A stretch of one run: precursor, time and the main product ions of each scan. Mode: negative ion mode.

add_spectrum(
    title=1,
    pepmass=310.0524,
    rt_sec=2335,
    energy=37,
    mzs=np.array([73.8981, 74.0688, 102.0563, 165.1910, 170.0438]),
    intensities=np.array([72, 65, 96, 83, 100])
)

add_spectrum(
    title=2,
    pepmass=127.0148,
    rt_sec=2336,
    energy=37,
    mzs=np.array([126.9052]),
    intensities=np.array([100])
)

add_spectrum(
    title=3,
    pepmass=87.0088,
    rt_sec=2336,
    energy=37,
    mzs=np.array([50.0772, 54.3248, 59.2454, 61.7506, 65.3979, 75.6246]),
    intensities=np.array([88, 100, 93, 84, 82, 88])
)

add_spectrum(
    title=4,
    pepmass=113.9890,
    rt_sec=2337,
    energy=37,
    mzs=np.array([56.7369, 64.8290, 65.9984, 96.9314]),
    intensities=np.array([85, 100, 79, 86])
)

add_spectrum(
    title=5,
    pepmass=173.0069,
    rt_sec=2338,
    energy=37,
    mzs=np.array([71.2425, 75.0088, 97.3889, 101.3552, 143.2887, 154.9473]),
    intensities=np.array([11, 100, 2, 1, 2, 29])
)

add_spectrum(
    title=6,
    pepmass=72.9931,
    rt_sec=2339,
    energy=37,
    mzs=np.array([53.6487, 56.7743, 72.9930]),
    intensities=np.array([80, 82, 100])
)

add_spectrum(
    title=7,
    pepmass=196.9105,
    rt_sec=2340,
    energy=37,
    mzs=np.array([69.0234, 101.8652, 126.9054, 196.9110]),
    intensities=np.array([4, 4, 100, 9])
)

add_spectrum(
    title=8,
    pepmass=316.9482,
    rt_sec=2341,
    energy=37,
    mzs=np.array([56.7532, 62.2309, 72.3651, 72.3686, 79.2526, 84.5480, 112.9856, 121.3361, 126.9050, 206.5587]),
    intensities=np.array([8, 9, 11, 9, 8, 9, 96, 8, 100, 9])
)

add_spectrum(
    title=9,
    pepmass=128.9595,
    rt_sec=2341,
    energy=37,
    mzs=np.array([65.0668, 66.1369, 78.7967, 113.9094, 116.4237]),
    intensities=np.array([92, 89, 100, 86, 82])
)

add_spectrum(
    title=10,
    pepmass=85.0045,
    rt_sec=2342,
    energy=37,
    mzs=np.array([75.6640, 85.0044]),
    intensities=np.array([43, 100])
)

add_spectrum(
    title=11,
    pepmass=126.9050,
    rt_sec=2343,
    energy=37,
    mzs=np.array([126.9051]),
    intensities=np.array([100])
)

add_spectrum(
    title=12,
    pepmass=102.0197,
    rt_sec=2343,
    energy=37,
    mzs=np.array([51.9153, 58.1689, 64.3238, 87.7895, 100.0589]),
    intensities=np.array([90, 94, 100, 89, 100])
)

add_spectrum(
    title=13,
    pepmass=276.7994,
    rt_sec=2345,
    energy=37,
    mzs=np.array([52.7595, 60.3083, 67.4703, 71.4795, 97.4084, 126.9052, 150.9288, 187.7583, 276.7995]),
    intensities=np.array([2, 2, 2, 12, 2, 100, 2, 3, 86])
)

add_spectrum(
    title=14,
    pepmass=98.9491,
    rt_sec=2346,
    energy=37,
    mzs=np.array([70.5537, 82.9541, 89.9917, 98.9491]),
    intensities=np.array([2, 4, 2, 100])
)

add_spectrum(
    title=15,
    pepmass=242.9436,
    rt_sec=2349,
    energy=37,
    mzs=np.array([93.0566, 107.8524, 118.9663, 146.9614, 174.9563, 190.8189, 194.8316]),
    intensities=np.array([7, 6, 28, 73, 100, 6, 7])
)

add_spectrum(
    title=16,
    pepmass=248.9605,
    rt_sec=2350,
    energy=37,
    mzs=np.array([50.0463, 56.4513, 71.6781, 108.3078, 112.9859, 183.5098, 229.4000, 241.5901]),
    intensities=np.array([8, 10, 44, 10, 100, 11, 10, 10])
)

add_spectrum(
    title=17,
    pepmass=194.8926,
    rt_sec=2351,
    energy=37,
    mzs=np.array([126.9051, 194.8931]),
    intensities=np.array([100, 2])
)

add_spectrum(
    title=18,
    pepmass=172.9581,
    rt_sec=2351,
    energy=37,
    mzs=np.array([52.4916, 72.4034, 75.0088, 124.3077, 138.5693, 154.9476, 172.9583]),
    intensities=np.array([2, 4, 100, 2, 2, 36, 4])
)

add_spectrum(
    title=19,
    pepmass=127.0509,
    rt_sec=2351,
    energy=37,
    mzs=np.array([126.9051]),
    intensities=np.array([100])
)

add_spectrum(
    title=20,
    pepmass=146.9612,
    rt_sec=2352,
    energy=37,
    mzs=np.array([50.7211, 93.0588, 136.1587]),
    intensities=np.array([97, 100, 99])
)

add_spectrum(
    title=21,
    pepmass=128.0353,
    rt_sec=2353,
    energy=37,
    mzs=np.array([51.4125, 57.2770, 70.9827, 82.5098, 112.3605, 128.0353]),
    intensities=np.array([11, 13, 100, 14, 13, 79])
)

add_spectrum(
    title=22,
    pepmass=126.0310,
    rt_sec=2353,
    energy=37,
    mzs=np.array([52.2096, 84.9930, 126.0307]),
    intensities=np.array([75, 100, 85])
)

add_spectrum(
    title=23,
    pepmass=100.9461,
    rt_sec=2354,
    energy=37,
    mzs=np.array([71.2817, 84.0559, 97.3890, 100.9461]),
    intensities=np.array([44, 8, 12, 100])
)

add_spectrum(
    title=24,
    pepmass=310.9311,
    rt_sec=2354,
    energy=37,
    mzs=np.array([59.1739, 67.5425, 73.3465, 116.6218, 146.9620, 174.9562]),
    intensities=np.array([12, 13, 12, 11, 15, 100])
)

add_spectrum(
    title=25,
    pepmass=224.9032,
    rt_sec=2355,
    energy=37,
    mzs=np.array([71.8900, 126.9052, 224.9029]),
    intensities=np.array([3, 100, 1])
)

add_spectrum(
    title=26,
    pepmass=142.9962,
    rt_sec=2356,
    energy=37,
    mzs=np.array([53.1478, 72.1325, 75.0089, 86.2511, 89.5447, 140.8405]),
    intensities=np.array([7, 14, 100, 6, 6, 7])
)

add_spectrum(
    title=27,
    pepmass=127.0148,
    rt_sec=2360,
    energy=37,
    mzs=np.array([126.9051]),
    intensities=np.array([100])
)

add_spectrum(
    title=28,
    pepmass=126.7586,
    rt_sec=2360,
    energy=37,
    mzs=np.array([126.9052]),
    intensities=np.array([100])
)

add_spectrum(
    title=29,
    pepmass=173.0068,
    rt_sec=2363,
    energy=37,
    mzs=np.array([75.0088, 75.9463, 154.9476]),
    intensities=np.array([100, 2, 53])
)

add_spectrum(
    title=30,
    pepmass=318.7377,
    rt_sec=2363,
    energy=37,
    mzs=np.array([55.4150, 70.1597, 167.8631, 211.5931, 318.7382]),
    intensities=np.array([11, 9, 13, 12, 100])
)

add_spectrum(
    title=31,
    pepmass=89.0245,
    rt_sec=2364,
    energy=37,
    mzs=np.array([63.5263, 72.5601, 89.0245]),
    intensities=np.array([10, 12, 100])
)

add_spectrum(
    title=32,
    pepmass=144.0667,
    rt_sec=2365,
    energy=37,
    mzs=np.array([51.1625, 58.0297, 72.2003]),
    intensities=np.array([51, 65, 100])
)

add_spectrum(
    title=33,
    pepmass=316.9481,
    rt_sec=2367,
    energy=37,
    mzs=np.array([53.8268, 58.3990, 73.1390, 89.3194, 112.9856, 125.1958, 126.9053, 180.3570, 191.7010]),
    intensities=np.array([11, 10, 12, 10, 100, 10, 59, 11, 12])
)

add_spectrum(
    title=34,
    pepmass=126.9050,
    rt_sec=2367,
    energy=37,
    mzs=np.array([126.9051]),
    intensities=np.array([100])
)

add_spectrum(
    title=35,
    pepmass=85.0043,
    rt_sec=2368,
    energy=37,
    mzs=np.array([66.8067, 72.3645, 75.8023]),
    intensities=np.array([43, 100, 42])
)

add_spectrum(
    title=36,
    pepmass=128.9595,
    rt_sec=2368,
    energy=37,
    mzs=np.array([74.0155, 96.7393]),
    intensities=np.array([100, 100])
)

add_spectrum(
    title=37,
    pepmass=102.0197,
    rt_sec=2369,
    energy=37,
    mzs=np.array([53.0830, 55.0010, 69.5576]),
    intensities=np.array([80, 82, 100])
)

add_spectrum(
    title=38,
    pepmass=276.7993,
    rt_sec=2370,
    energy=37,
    mzs=np.array([108.9541, 126.9051, 254.2863, 276.7995]),
    intensities=np.array([3, 100, 2, 86])
)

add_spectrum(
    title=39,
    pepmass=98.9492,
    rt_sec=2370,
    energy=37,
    mzs=np.array([53.7930, 56.0451, 66.5837, 68.3649, 70.4918, 75.3764, 75.8791, 98.9490]),
    intensities=np.array([3, 3, 3, 2, 3, 3, 3, 100])
)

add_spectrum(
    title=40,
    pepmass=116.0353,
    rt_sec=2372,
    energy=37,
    mzs=np.array([97.8235, 103.7704, 110.9575, 116.0354]),
    intensities=np.array([87, 77, 74, 100])
)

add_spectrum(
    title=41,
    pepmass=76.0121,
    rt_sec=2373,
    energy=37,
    mzs=np.array([55.7877, 55.9406, 59.4157, 62.3095, 67.2726, 69.9501, 76.0123]),
    intensities=np.array([20, 18, 18, 16, 19, 17, 100])
)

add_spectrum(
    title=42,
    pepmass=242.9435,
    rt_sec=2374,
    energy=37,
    mzs=np.array([110.9030, 118.9662, 146.9611, 168.9336, 174.9568]),
    intensities=np.array([8, 13, 66, 9, 100])
)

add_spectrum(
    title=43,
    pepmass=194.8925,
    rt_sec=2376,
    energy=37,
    mzs=np.array([112.8538, 126.9052, 131.9103, 194.8928]),
    intensities=np.array([1, 100, 1, 2])
)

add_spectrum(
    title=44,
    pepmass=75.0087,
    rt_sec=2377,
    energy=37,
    mzs=np.array([72.9932, 75.0088]),
    intensities=np.array([6, 100])
)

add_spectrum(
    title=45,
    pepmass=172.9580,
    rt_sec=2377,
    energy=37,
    mzs=np.array([75.0087, 76.9703, 83.8960, 154.9476, 172.9586]),
    intensities=np.array([100, 2, 2, 42, 4])
)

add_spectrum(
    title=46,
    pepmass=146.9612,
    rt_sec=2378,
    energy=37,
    mzs=np.array([52.4138, 79.9657, 89.4045, 97.9467, 105.5745, 115.9565, 135.4562, 140.4528]),
    intensities=np.array([82, 77, 81, 79, 73, 100, 78, 75])
)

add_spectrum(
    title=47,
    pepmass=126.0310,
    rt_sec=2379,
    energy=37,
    mzs=np.array([59.2813, 70.9834, 75.2229, 81.5820, 89.4423, 90.8983, 92.7827, 94.7263, 97.8182, 100.5250, 111.5437, 112.2151, 126.0312]),
    intensities=np.array([13, 100, 14, 16, 14, 14, 17, 14, 17, 14, 14, 16, 19])
)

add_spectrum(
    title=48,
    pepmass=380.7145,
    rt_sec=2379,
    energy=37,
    mzs=np.array([64.7088, 74.7566, 77.6317, 78.0539, 94.7299, 126.9051, 222.7117, 269.3611, 296.4427, 380.7149]),
    intensities=np.array([4, 4, 4, 4, 4, 100, 4, 5, 4, 8])
)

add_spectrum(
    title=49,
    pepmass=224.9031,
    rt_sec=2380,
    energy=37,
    mzs=np.array([73.0102, 126.9051, 224.9034]),
    intensities=np.array([1, 100, 4])
)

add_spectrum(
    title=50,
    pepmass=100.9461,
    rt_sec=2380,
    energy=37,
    mzs=np.array([71.2802, 71.2840, 72.7739, 100.9461]),
    intensities=np.array([9, 34, 6, 100])
)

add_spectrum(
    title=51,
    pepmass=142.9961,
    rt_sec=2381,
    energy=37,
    mzs=np.array([72.1307, 72.1343, 75.0088, 78.4458, 81.2767, 88.8942]),
    intensities=np.array([6, 11, 100, 5, 5, 5])
)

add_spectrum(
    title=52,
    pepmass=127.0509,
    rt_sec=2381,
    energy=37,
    mzs=np.array([126.9050]),
    intensities=np.array([100])
)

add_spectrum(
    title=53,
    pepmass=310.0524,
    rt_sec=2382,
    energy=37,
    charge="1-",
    mzs=np.array([51.9134, 102.0563, 161.9538, 170.0439, 174.0783, 252.7622]),
    intensities=np.array([56, 100, 52, 62, 95, 64])
)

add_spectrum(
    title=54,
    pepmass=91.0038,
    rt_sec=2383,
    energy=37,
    mzs=np.array([60.5771, 74.2022]),
    intensities=np.array([100, 87])
)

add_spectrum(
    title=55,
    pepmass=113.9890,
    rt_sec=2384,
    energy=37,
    mzs=np.array([68.0982, 72.9519]),
    intensities=np.array([73, 100])
)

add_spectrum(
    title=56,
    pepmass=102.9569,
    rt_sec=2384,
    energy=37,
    mzs=np.array([54.1652, 66.6047, 68.9559, 73.3625, 78.8196, 79.8279, 84.2695, 89.1012, 92.5639]),
    intensities=np.array([97, 85, 94, 98, 93, 99, 83, 100, 86])
)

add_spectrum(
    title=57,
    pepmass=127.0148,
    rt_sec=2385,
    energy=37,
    mzs=np.array([126.9052]),
    intensities=np.array([100])
)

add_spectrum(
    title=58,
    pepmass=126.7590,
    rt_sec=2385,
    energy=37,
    mzs=np.array([126.9052, 127.0495]),
    intensities=np.array([100, 1])
)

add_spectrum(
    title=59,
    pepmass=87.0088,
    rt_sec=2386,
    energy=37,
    mzs=np.array([68.1234, 75.4867]),
    intensities=np.array([92, 100])
)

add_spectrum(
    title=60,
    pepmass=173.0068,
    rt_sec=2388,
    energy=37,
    mzs=np.array([51.4359, 55.4750, 72.4199, 72.4236, 75.0088, 154.9474]),
    intensities=np.array([2, 2, 2, 3, 100, 45])
)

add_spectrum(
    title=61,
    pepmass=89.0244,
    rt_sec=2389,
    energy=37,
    mzs=np.array([51.7179, 57.3170, 59.6569, 64.3489, 70.2919, 73.4037, 89.0245]),
    intensities=np.array([9, 9, 9, 9, 8, 10, 100])
)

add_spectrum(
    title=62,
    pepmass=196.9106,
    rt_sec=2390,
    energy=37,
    mzs=np.array([50.4249, 51.4692, 53.8233, 58.9825, 61.4631, 73.5965, 114.4462, 126.9052, 139.6275, 171.3790, 196.9106]),
    intensities=np.array([4, 4, 4, 4, 4, 5, 4, 100, 4, 4, 19])
)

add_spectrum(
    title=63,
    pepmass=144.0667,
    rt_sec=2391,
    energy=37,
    mzs=np.array([59.3676, 80.5767, 101.8943, 105.5053, 137.0715]),
    intensities=np.array([76, 82, 100, 80, 81])
)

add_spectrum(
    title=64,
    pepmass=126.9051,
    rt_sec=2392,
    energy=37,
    mzs=np.array([126.9051]),
    intensities=np.array([100])
)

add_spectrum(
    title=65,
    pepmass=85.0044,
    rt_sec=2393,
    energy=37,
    mzs=np.array([54.1172, 60.4895, 69.3196, 72.3651, 80.8413, 85.0046]),
    intensities=np.array([58, 55, 54, 100, 51, 97])
)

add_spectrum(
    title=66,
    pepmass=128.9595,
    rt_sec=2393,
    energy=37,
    mzs=np.array([51.3667, 72.2740, 99.6737, 121.9057]),
    intensities=np.array([89, 100, 79, 85])
)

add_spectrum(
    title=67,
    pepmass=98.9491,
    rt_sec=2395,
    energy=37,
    mzs=np.array([73.0652, 73.6354, 98.9491]),
    intensities=np.array([3, 2, 100])
)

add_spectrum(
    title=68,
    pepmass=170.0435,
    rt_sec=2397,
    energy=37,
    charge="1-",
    mzs=np.array([54.5926, 56.8477, 71.1197, 80.5157, 102.0560, 121.5301]),
    intensities=np.array([8, 9, 7, 7, 100, 8])
)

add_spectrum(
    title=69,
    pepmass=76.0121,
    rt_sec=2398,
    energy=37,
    mzs=np.array([50.4606, 50.5424, 50.8594, 54.2055, 56.3065, 61.4765, 62.0059, 63.1686, 64.9360, 66.1227, 67.0720, 67.2167, 73.7409, 76.0122]),
    intensities=np.array([21, 21, 21, 19, 21, 21, 21, 21, 20, 20, 20, 20, 21, 100])
)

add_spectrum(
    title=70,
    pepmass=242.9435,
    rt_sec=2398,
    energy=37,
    mzs=np.array([89.9462, 118.9663, 119.1493, 146.9616, 174.9562]),
    intensities=np.array([6, 28, 7, 60, 100])
)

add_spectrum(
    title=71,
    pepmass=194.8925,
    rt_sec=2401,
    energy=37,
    mzs=np.array([126.9051, 194.8927]),
    intensities=np.array([100, 4])
)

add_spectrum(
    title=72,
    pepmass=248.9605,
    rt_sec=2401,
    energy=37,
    mzs=np.array([78.5381, 103.1650, 107.7335, 108.4380, 112.9856, 119.4198, 131.9006, 166.8186, 191.4708]),
    intensities=np.array([7, 7, 7, 7, 100, 7, 8, 8, 8])
)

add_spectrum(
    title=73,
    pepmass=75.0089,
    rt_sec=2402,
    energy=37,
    mzs=np.array([72.9931, 75.0088]),
    intensities=np.array([8, 100])
)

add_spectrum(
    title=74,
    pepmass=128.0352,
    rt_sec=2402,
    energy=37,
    mzs=np.array([58.6175, 62.3799, 70.5223, 72.5504, 116.6718, 128.0354]),
    intensities=np.array([12, 10, 9, 18, 10, 100])
)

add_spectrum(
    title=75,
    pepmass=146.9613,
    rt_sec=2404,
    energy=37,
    mzs=np.array([57.2684, 79.8357, 83.6530, 93.0948]),
    intensities=np.array([91, 100, 78, 76])
)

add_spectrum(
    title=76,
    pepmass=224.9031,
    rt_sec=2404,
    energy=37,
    mzs=np.array([70.9818, 126.9051, 224.9039]),
    intensities=np.array([5, 100, 2])
)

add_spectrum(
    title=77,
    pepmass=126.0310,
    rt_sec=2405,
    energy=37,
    mzs=np.array([66.3051, 73.2884, 102.6795]),
    intensities=np.array([84, 100, 88])
)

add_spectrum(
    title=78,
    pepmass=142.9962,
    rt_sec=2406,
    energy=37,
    mzs=np.array([50.3054, 68.6407, 68.6893, 75.0088, 115.3693]),
    intensities=np.array([6, 6, 6, 100, 5])
)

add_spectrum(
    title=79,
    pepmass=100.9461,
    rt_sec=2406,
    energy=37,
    mzs=np.array([52.1913, 52.5931, 63.3191, 65.5291, 74.9634, 86.6651, 100.9462]),
    intensities=np.array([7, 7, 8, 6, 7, 7, 100])
)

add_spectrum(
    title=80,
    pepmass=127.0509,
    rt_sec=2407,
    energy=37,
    mzs=np.array([126.9052]),
    intensities=np.array([100])
)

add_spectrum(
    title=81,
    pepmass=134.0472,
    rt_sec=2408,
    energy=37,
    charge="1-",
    mzs=np.array([107.0365, 134.0474]),
    intensities=np.array([30, 100])
)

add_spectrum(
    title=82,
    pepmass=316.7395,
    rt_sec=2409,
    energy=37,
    mzs=np.array([112.9857, 126.9053, 240.1324, 316.7398]),
    intensities=np.array([18, 29, 2, 100])
)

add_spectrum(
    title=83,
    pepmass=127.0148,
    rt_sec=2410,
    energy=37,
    mzs=np.array([126.9050]),
    intensities=np.array([100])
)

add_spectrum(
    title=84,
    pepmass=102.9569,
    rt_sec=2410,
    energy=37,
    mzs=np.array([52.5782, 71.2849, 71.2886, 85.7274]),
    intensities=np.array([36, 100, 82, 37])
)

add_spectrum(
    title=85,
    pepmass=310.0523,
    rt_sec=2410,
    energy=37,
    mzs=np.array([80.0570, 82.8733, 102.0560, 280.0976]),
    intensities=np.array([46, 44, 100, 56])
)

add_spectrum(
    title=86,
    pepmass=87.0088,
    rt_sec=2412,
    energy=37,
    mzs=np.array([65.1513, 72.4037, 85.1998]),
    intensities=np.array([91, 93, 100])
)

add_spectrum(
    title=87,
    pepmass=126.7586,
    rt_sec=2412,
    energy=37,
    mzs=np.array([126.9051]),
    intensities=np.array([100])
)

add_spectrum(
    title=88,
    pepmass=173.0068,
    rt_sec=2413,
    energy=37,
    mzs=np.array([75.0087, 91.1079, 131.1209, 145.9668, 154.9474, 165.1551]),
    intensities=np.array([100, 2, 2, 2, 43, 2])
)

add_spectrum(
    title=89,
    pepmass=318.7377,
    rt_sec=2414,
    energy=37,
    mzs=np.array([57.0700, 70.0088, 88.0442, 126.9056, 318.7378]),
    intensities=np.array([4, 4, 4, 9, 100])
)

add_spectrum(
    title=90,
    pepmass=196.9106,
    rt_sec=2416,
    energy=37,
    mzs=np.array([72.6719, 88.7168, 126.9051, 196.9107]),
    intensities=np.array([8, 4, 100, 6])
)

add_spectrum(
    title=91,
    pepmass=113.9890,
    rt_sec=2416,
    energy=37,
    mzs=np.array([55.4666, 62.8163, 64.5378, 98.1568]),
    intensities=np.array([93, 88, 96, 100])
)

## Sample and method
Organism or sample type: Mus musculus
MS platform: Thermo Q Exactive Plus Orbitrap
Material: primary hepatocytes
Time: 60 min after glutamine
Genotype: wild type
Treatment: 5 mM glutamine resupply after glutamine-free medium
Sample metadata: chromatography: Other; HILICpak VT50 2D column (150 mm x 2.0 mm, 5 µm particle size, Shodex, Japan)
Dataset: GLS2KO vs WT mouse hepatocytes
